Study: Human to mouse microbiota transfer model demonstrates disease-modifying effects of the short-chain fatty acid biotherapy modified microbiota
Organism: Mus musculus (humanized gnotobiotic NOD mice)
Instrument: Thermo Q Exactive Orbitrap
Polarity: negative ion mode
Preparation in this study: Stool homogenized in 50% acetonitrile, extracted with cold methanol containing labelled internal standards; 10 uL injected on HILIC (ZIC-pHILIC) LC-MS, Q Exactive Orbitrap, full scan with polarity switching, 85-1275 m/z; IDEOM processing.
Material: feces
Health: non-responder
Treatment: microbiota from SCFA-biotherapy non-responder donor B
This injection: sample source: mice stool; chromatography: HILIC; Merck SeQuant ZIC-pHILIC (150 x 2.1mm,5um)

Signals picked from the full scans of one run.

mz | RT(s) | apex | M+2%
426.1426 | 530 | 2.7e5 | -
345.1176 | 530 | 2.7e5 | -
174.0771 | 531 | 1.8e6 | -
181.0175 | 531 | 1.2e6 | -
119.0501 | 531 | 7.2e5 | -
182.9968 | 531 | 5.2e5 | -
268.1276 | 531 | 4.8e5 | -
430.1349 | 531 | 3.9e5 | -
211.0812 | 531 | 3.8e5 | -
390.1691 | 531 | 3.1e5 | -
373.1129 | 531 | 2.7e5 | -
99.0450 | 532 | 8.8e5 | -
160.0073 | 532 | 7.6e5 | -
205.0175 | 532 | 5.5e5 | -
213.1242 | 532 | 5.1e5 | -
547.2728 | 532 | 5.0e5 | -
215.1288 | 532 | 3.1e5 | -
309.1461 | 532 | 2.7e5 | -
113.0243 | 533 | 2.6e6 | -
331.1025 | 533 | 2.1e6 | -
283.1416 | 533 | 9.7e5 | -
108.0453 | 533 | 8.7e5 | -
986.4674 | 533 | 3.4e5 | -
205.0716 | 533 | 2.4e6 | -
219.0509 | 533 | 9.4e5 | -
530.2366 | 533 | 4.9e5 | -
290.1255 | 533 | 3.0e5 | -
367.1026 | 533 | 2.9e5 | -
157.0141 | 534 | 2.4e6 | -
222.0440 | 534 | 5.2e5 | -
283.0805 | 534 | 2.8e5 | -
388.1720 | 534 | 2.8e5 | -
281.0663 | 535 | 8.6e5 | -
274.1409 | 535 | 7.5e5 | -
355.1498 | 535 | 7.2e5 | -
410.1509 | 535 | 3.4e5 | -
220.0281 | 535 | 2.7e5 | -
386.2043 | 536 | 3.8e5 | -
207.0663 | 536 | 3.7e5 | -
350.1092 | 536 | 3.6e5 | -
359.1473 | 536 | 2.7e5 | -
109.0293 | 537 | 9.6e5 | -
121.0657 | 537 | 6.8e5 | -
144.0301 | 537 | 5.3e5 | -
161.0232 | 537 | 4.1e5 | -
465.1516 | 537 | 3.7e5 | -
677.4968 | 537 | 3.0e5 | -
183.0660 | 538 | 2.3e6 | -
255.0986 | 538 | 1.8e6 | -
347.1454 | 538 | 1.2e6 | -
193.0174 | 538 | 8.5e5 | -
346.1140 | 538 | 6.4e5 | -
236.0788 | 538 | 4.6e5 | -
415.1718 | 538 | 3.8e5 | -
336.1087 | 538 | 3.7e5 | -
276.0873 | 538 | 3.0e5 | -
177.0673 | 539 | 1.2e6 | -
282.1100 | 539 | 9.0e5 | -
325.1403 | 539 | 4.9e5 | -
198.0230 | 539 | 4.0e5 | -
334.1139 | 539 | 3.8e5 | -
378.1651 | 539 | 3.5e5 | -
159.0662 | 539 | 2.8e5 | -
147.0662 | 540 | 2.2e6 | -
298.1061 | 540 | 9.6e5 | -
145.0657 | 540 | 8.9e5 | -
177.0611 | 540 | 6.7e5 | -
455.7299 | 540 | 5.2e5 | -
264.0181 | 540 | 4.8e5 | -
376.1535 | 540 | 4.5e5 | -
398.1420 | 540 | 3.5e5 | -
225.0380 | 540 | 3.0e5 | -
287.1497 | 541 | 2.5e6 | -
173.0818 | 541 | 2.0e6 | -
229.0364 | 541 | 1.3e6 | -
87.0449 | 541 | 9.5e5 | -
141.0556 | 541 | 6.6e5 | -
304.1514 | 541 | 5.2e5 | -
398.1680 | 541 | 3.2e5 | -
375.1301 | 541 | 3.1e5 | -
437.1584 | 541 | 3.0e5 | -
207.0774 | 541 | 2.8e5 | -
116.9343 | 541 | 2.7e5 | -
382.1616 | 542 | 1.4e6 | -
229.0979 | 542 | 5.9e5 | -
223.1339 | 542 | 4.8e5 | -
290.0968 | 542 | 4.6e5 | -
432.1504 | 542 | 3.0e5 | -
267.1237 | 543 | 2.5e6 | -
177.0709 | 543 | 1.3e6 | -
143.0712 | 543 | 1.1e6 | -
142.0508 | 543 | 1.1e6 | -
133.0582 | 543 | 8.1e5 | -
129.0192 | 543 | 6.1e5 | -
290.1140 | 543 | 5.9e5 | -
254.1148 | 543 | 5.1e5 | -
217.0352 | 543 | 4.0e5 | -
225.1128 | 543 | 2.8e5 | -
177.0532 | 543 | 1.9e6 | -
177.0618 | 543 | 1.2e6 | -
